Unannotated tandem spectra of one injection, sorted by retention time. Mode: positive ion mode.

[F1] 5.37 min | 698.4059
(85.035 13)|(158.997 23)|(173.016 21)|(185.014 19)|(199.165 20)|(203.027 24)|(245.035 29)|(263.044 26)|(287.136 15)|(315.103 100)|(317.133 19)|(331.136 18)|(333.123 18)|(345.160 19)|(391.164 20)|(409.155 22)|(409.296 64)|(410.293 15)|(503.247 48)|(531.278 14)|(537.227 24)|(555.349 36)

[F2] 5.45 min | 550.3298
(85.032 12)|(102.978 13)|(153.129 11)|(181.129 12)|(207.016 12)|(211.128 39)|(229.110 13)|(245.026 11)|(245.106 18)|(257.156 12)|(260.173 13)|(272.128 12)|(305.124 20)|(326.136 11)|(335.141 12)|(357.189 38)|(358.205 17)|(373.153 12)|(397.982 12)|(407.275 100)|(408.271 15)|(489.824 16)

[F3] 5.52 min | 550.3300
(169.045 13)|(170.990 14)|(210.101 14)|(211.131 100)|(219.131 15)|(235.106 17)|(237.149 17)|(245.038 13)|(245.137 12)|(256.136 12)|(261.159 18)|(263.117 12)|(268.179 11)|(273.150 13)|(286.185 21)|(297.103 12)|(305.155 16)|(329.137 12)|(331.140 12)|(357.192 20)|(407.278 50)|(437.259 12)

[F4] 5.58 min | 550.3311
(153.126 11)|(158.998 12)|(169.042 13)|(182.992 11)|(201.009 12)|(203.022 16)|(211.130 75)|(245.027 28)|(263.043 38)|(263.124 17)|(269.109 12)|(271.119 14)|(287.121 17)|(289.135 15)|(305.128 28)|(323.133 12)|(355.730 12)|(357.185 84)|(391.146 13)|(407.278 100)|(408.283 17)|(409.175 15)

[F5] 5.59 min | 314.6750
(105.000 13)|(144.093 11)|(146.059 69)|(147.062 12)|(159.078 11)|(174.061 21)|(174.913 13)|(175.062 100)|(176.075 26)|(186.055 18)|(188.072 33)|(189.088 13)|(202.092 12)|(215.092 13)|(224.828 14)|(228.137 13)|(230.106 12)|(245.077 13)|(246.096 14)|(258.211 19)|(263.120 12)|(312.196 14)

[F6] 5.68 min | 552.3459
(153.126 10)|(158.998 22)|(167.005 11)|(181.159 13)|(182.996 10)|(211.133 50)|(227.102 10)|(239.160 22)|(245.063 13)|(273.140 20)|(299.129 11)|(305.135 17)|(313.104 25)|(315.161 11)|(347.139 11)|(349.149 14)|(357.186 67)|(385.214 16)|(409.295 100)|(411.207 11)|(437.218 12)|(443.266 11)

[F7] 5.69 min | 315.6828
(128.055 7)|(146.058 51)|(147.072 26)|(162.058 9)|(174.053 30)|(175.062 100)|(176.076 16)|(179.077 9)|(184.076 14)|(186.057 18)|(188.073 32)|(189.075 13)|(196.060 8)|(202.086 10)|(224.064 7)|(231.122 12)|(243.086 10)|(258.232 9)|(271.100 11)|(271.173 11)|(296.316 10)|(297.323 9)

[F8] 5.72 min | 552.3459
(85.029 13)|(177.007 10)|(181.158 14)|(187.054 14)|(211.130 63)|(245.028 22)|(251.097 10)|(263.053 31)|(263.114 30)|(273.146 18)|(287.117 12)|(329.137 11)|(331.145 28)|(357.196 77)|(377.291 12)|(385.221 13)|(409.169 17)|(409.293 100)|(410.281 11)|(443.268 22)|(461.294 11)|(465.258 11)

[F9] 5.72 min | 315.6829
(98.982 8)|(130.068 8)|(146.062 45)|(159.065 11)|(160.997 7)|(161.054 10)|(162.042 9)|(168.963 9)|(174.054 26)|(175.065 100)|(176.071 18)|(185.083 17)|(186.050 7)|(188.076 84)|(189.077 30)|(203.107 9)|(227.090 7)|(229.111 7)|(254.191 11)|(262.944 8)|(263.141 8)|(296.334 10)

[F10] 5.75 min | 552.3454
(95.083 15)|(163.147 11)|(177.001 13)|(192.020 20)|(211.128 78)|(236.052 13)|(239.168 19)|(242.152 13)|(245.038 15)|(263.046 11)|(267.032 12)|(288.206 13)|(299.121 18)|(305.125 19)|(329.125 14)|(351.213 11)|(357.182 73)|(385.220 52)|(409.292 100)|(443.268 21)|(462.278 12)|(510.539 12)

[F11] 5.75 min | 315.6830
(146.064 60)|(147.066 35)|(159.074 13)|(161.054 18)|(174.054 28)|(175.063 100)|(176.065 39)|(184.084 14)|(186.056 19)|(188.074 55)|(189.078 30)|(195.017 14)|(200.115 14)|(202.091 15)|(203.020 15)|(216.103 15)|(228.099 15)|(229.101 15)|(245.107 16)|(285.184 15)|(287.017 13)|(296.335 28)

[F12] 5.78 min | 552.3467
(98.977 21)|(158.998 22)|(185.008 13)|(203.024 14)|(203.095 14)|(211.130 43)|(237.111 12)|(239.160 23)|(245.043 13)|(263.041 18)|(273.133 27)|(291.153 13)|(305.130 18)|(317.125 27)|(331.147 13)|(333.142 14)|(357.187 52)|(385.221 25)|(409.177 14)|(409.294 100)|(425.263 15)|(443.275 23)

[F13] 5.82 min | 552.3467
(85.030 34)|(116.984 13)|(153.129 17)|(158.997 16)|(171.137 14)|(185.010 22)|(187.059 12)|(211.132 67)|(239.163 25)|(251.101 13)|(255.119 17)|(263.048 21)|(273.141 24)|(291.154 16)|(317.125 12)|(323.141 15)|(357.190 68)|(385.215 24)|(409.292 100)|(437.200 13)|(461.275 12)|(498.355 12)

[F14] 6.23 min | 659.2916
(134.991 8)|(299.933 11)|(335.119 6)|(391.171 6)|(441.279 9)|(493.005 6)|(517.141 6)|(539.334 8)|(659.286 100)

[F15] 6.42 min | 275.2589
(129.074 11)|(146.063 10)|(147.069 31)|(174.063 11)|(175.063 100)|(176.070 18)|(183.057 10)|(188.073 41)|(189.073 8)|(195.071 12)|(199.071 11)|(202.086 20)|(212.009 11)|(227.090 9)|(273.204 22)

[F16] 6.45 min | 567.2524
(144.078 4)|(163.147 4)|(181.164 5)|(191.182 5)|(247.248 5)|(252.031 5)|(265.063 4)|(265.254 7)|(266.069 7)|(268.169 5)|(269.015 5)|(273.159 5)|(282.140 5)|(283.057 6)|(284.065 5)|(284.165 5)|(294.062 100)|(295.066 22)|(441.240 4)|(509.229 5)|(523.254 5)|(567.253 28)

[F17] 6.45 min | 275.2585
(131.073 9)|(146.055 13)|(147.062 31)|(157.083 16)|(160.085 10)|(172.075 12)|(174.054 10)|(174.955 11)|(175.061 100)|(176.064 23)|(188.070 16)|(189.082 14)|(198.065 15)|(201.063 13)|(202.090 11)|(213.022 10)|(259.154 11)|(266.959 17)|(273.207 29)

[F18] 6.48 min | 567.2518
(95.084 5)|(123.120 3)|(126.137 4)|(127.120 4)|(153.130 4)|(167.145 4)|(181.164 5)|(191.177 4)|(200.169 3)|(210.185 3)|(247.248 6)|(265.258 13)|(266.058 6)|(272.245 4)|(280.137 5)|(283.261 5)|(285.313 5)|(294.062 100)|(295.057 20)|(325.229 3)|(439.743 4)|(567.251 42)

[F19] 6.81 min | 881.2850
(116.055 7)|(128.141 2)|(172.115 23)|(173.125 4)|(286.042 7)|(288.035 2)|(471.106 100)|(472.107 26)|(473.105 56)|(474.103 13)|(475.102 7)

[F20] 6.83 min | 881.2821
(116.054 6)|(172.116 33)|(286.035 3)|(287.039 3)|(471.107 100)|(472.109 21)|(473.104 47)|(474.110 8)|(475.102 10)|(476.119 2)|(547.882 3)

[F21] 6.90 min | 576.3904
(123.042 8)|(186.061 9)|(212.808 9)|(261.159 9)|(286.178 24)|(287.194 12)|(288.197 100)|(288.931 4)|(289.197 15)|(290.187 9)|(315.210 9)|(316.211 16)|(557.276 11)|(573.376 17)|(576.385 30)

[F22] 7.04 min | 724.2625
(223.055 4)|(241.192 6)|(319.152 4)|(333.041 5)|(349.063 4)|(359.051 5)|(361.041 5)|(377.064 4)|(381.066 4)|(399.076 5)|(401.065 5)|(415.108 7)|(417.105 6)|(627.169 10)|(667.209 14)|(668.214 7)|(669.196 12)|(683.233 100)|(684.245 28)|(685.230 41)|(686.240 13)|(721.355 4)

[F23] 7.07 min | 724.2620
(215.140 3)|(228.216 3)|(273.205 3)|(279.120 3)|(335.040 5)|(351.055 3)|(359.043 3)|(384.075 3)|(404.101 3)|(415.119 10)|(453.689 3)|(493.147 5)|(539.221 3)|(611.142 6)|(627.181 3)|(648.393 3)|(667.197 7)|(669.214 5)|(683.241 100)|(684.246 18)|(685.234 34)|(686.237 7)

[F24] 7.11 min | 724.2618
(184.890 4)|(223.046 6)|(227.201 4)|(263.080 5)|(333.038 6)|(335.034 5)|(349.064 5)|(359.048 6)|(372.086 5)|(399.089 7)|(403.127 4)|(437.098 4)|(495.071 4)|(573.109 4)|(627.185 7)|(667.210 26)|(668.214 4)|(669.196 7)|(683.234 100)|(684.245 30)|(685.233 49)|(686.250 13)

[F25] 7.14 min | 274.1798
(122.950 8)|(130.068 7)|(133.051 5)|(146.059 6)|(147.067 31)|(159.072 37)|(163.058 5)|(172.075 17)|(173.080 16)|(174.058 8)|(175.065 100)|(176.076 7)|(186.052 22)|(187.062 5)|(188.068 39)|(202.090 9)|(203.093 5)|(216.103 10)|(230.135 5)|(258.148 7)|(261.128 6)|(272.198 94)

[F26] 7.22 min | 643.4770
(129.103 7)|(130.152 5)|(159.061 7)|(186.078 8)|(286.179 18)|(288.186 15)|(290.199 8)|(330.235 9)|(443.316 12)|(471.117 9)|(599.374 8)|(624.523 10)|(643.473 100)

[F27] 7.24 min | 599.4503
(260.159 5)|(261.158 6)|(270.182 6)|(272.096 4)|(275.090 6)|(286.178 22)|(288.193 7)|(290.177 7)|(311.286 4)|(312.221 7)|(314.215 8)|(317.230 5)|(369.235 4)|(399.267 5)|(418.300 4)|(457.315 5)|(563.353 5)|(595.416 5)|(597.409 3)|(599.447 100)

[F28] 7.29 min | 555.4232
(175.073 8)|(185.097 6)|(272.194 8)|(274.130 5)|(286.190 4)|(298.346 5)|(302.190 5)|(355.225 7)|(361.682 9)|(516.243 7)|(535.434 5)|(551.634 5)|(552.620 6)|(553.639 6)|(555.419 100)

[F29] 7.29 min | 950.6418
(286.181 100)|(287.184 23)|(288.197 99)|(289.200 21)|(290.197 2)

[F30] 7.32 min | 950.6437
(286.181 100)|(287.183 18)|(288.196 96)|(289.197 13)|(290.200 2)

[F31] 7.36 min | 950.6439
(286.182 100)|(287.185 18)|(288.197 79)|(289.199 10)

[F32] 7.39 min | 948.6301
(286.183 100)|(287.187 18)|(288.199 66)|(289.201 10)

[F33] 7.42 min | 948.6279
(286.183 100)|(287.185 18)|(288.198 81)|(289.203 12)

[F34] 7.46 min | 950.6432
(286.183 100)|(287.187 21)|(288.198 88)|(289.201 16)|(290.207 2)

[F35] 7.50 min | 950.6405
(286.181 100)|(287.186 20)|(288.198 90)|(289.201 17)|(290.201 2)

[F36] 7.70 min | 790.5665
(258.150 15)|(259.150 2)|(260.165 100)|(261.168 19)

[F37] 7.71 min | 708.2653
(299.028 4)|(315.048 4)|(317.039 7)|(343.054 5)|(383.087 5)|(384.098 3)|(385.080 3)|(399.097 4)|(415.103 4)|(417.107 4)|(433.118 7)|(479.086 4)|(611.168 3)|(651.210 9)|(652.197 3)|(653.200 7)|(667.239 100)|(668.241 28)|(669.235 42)|(670.241 12)|(671.206 4)|(685.245 3)

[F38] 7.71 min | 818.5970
(286.181 85)|(287.185 22)|(288.197 100)|(289.199 22)

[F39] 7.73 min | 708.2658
(279.120 4)|(299.026 8)|(301.023 4)|(317.035 7)|(333.052 6)|(334.074 4)|(383.081 10)|(417.113 4)|(433.113 8)|(435.107 4)|(611.166 5)|(651.196 19)|(653.205 8)|(654.196 5)|(667.238 100)|(667.747 5)|(668.237 37)|(669.235 42)|(670.239 13)|(671.218 4)|(685.242 14)|(687.238 4)

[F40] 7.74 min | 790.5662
(258.150 15)|(259.149 2)|(260.164 100)|(261.166 14)

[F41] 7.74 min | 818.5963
(90.983 3)|(187.053 2)|(194.990 3)|(226.952 3)|(243.931 2)|(286.179 100)|(287.180 21)|(288.197 91)|(289.200 12)|(290.201 3)|(345.206 2)|(354.721 3)|(387.022 3)|(506.829 2)

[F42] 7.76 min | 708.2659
(243.931 8)|(314.218 7)|(333.059 14)|(334.017 9)|(383.090 18)|(384.079 8)|(385.087 8)|(433.106 10)|(435.115 13)|(547.313 8)|(595.142 10)|(611.168 11)|(612.185 9)|(651.203 22)|(652.192 11)|(653.206 10)|(667.234 100)|(668.240 47)|(669.229 83)|(670.237 16)|(686.254 8)|(706.505 9)

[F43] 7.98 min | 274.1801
(130.068 4)|(146.060 18)|(159.064 16)|(162.049 5)|(172.078 7)|(173.079 5)|(174.070 5)|(175.062 53)|(176.064 9)|(183.090 7)|(186.065 10)|(188.067 20)|(189.072 10)|(202.079 9)|(212.017 4)|(218.893 6)|(222.016 5)|(230.119 4)|(258.142 6)|(260.005 5)|(272.196 92)|(274.181 100)

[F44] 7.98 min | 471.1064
(172.117 100)|(174.108 10)|(208.081 10)|(210.081 9)|(469.375 8)

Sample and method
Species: Pseudomonas aeruginosa
Acquired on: microTOF LC
Strain: PA14
Genotype: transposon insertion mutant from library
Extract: ethyl acetate/methanol
Title: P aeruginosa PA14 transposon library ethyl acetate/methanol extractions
